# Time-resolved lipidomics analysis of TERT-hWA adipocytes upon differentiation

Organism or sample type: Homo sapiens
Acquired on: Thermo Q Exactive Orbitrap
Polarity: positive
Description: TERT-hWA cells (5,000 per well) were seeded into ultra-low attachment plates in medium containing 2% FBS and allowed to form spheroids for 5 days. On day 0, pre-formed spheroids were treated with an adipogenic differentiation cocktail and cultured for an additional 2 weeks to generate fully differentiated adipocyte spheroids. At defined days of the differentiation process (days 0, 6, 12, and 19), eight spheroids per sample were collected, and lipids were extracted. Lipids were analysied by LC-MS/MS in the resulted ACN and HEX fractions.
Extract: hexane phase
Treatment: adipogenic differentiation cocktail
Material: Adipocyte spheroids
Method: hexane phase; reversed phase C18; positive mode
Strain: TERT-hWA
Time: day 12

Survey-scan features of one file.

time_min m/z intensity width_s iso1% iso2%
13.27 738.5470 1.1e5 11 - -
13.27 743.5020 1.0e5 11 - -
13.27 666.6040 8.7e4 13 - -
13.27 775.5303 6.8e4 11 - -
13.27 757.5953 4.4e4 19 - -
13.27 820.7788 4.1e4 13 - -
13.27 703.5463 4.0e4 11 - -
13.27 326.3419 3.8e4 30 - -
13.31 603.5227 3.3e5 19 39 -
13.31 652.6726 1.9e5 19 40 -
13.31 638.6570 1.6e5 24 36 -
13.31 596.6096 1.3e5 13 - -
13.31 728.5818 8.0e4 11 - -
13.31 575.5009 4.9e4 13 - -
13.31 359.2542 4.8e4 54 - -
13.31 378.3583 4.6e4 40 - -
13.31 312.2530 4.2e4 22 - -
13.36 624.6417 8.1e4 21 - -
13.36 442.3028 4.8e4 48 - -
13.36 408.9185 4.7e4 500 - -
13.36 299.2583 3.8e4 24 - -
13.40 640.5870 2.3e5 16 46 -
13.40 255.0589 2.0e5 54 - -
13.40 818.1895 1.4e5 19 84 71
13.40 577.5192 9.9e4 13 - -
13.40 339.2890 8.4e4 16 - -
13.40 415.2729 6.8e4 182 - -
13.40 269.1364 4.6e4 56 - -
13.40 253.2162 4.1e4 11 - -
13.40 283.1904 3.7e4 21 - -
13.45 829.6315 9.7e4 11 - -
13.49 808.7035 4.2e5 16 56 -
13.49 529.4626 3.4e5 16 40 -
13.49 787.6412 8.7e4 56 58 -
13.49 782.6871 8.2e4 21 - -
13.49 271.0331 5.4e4 40 - -
13.49 257.0997 3.7e4 21 - -
13.49 455.3139 3.5e4 16 - -
13.54 607.4710 2.1e5 13 42 -
13.54 567.3221 7.4e4 182 - -
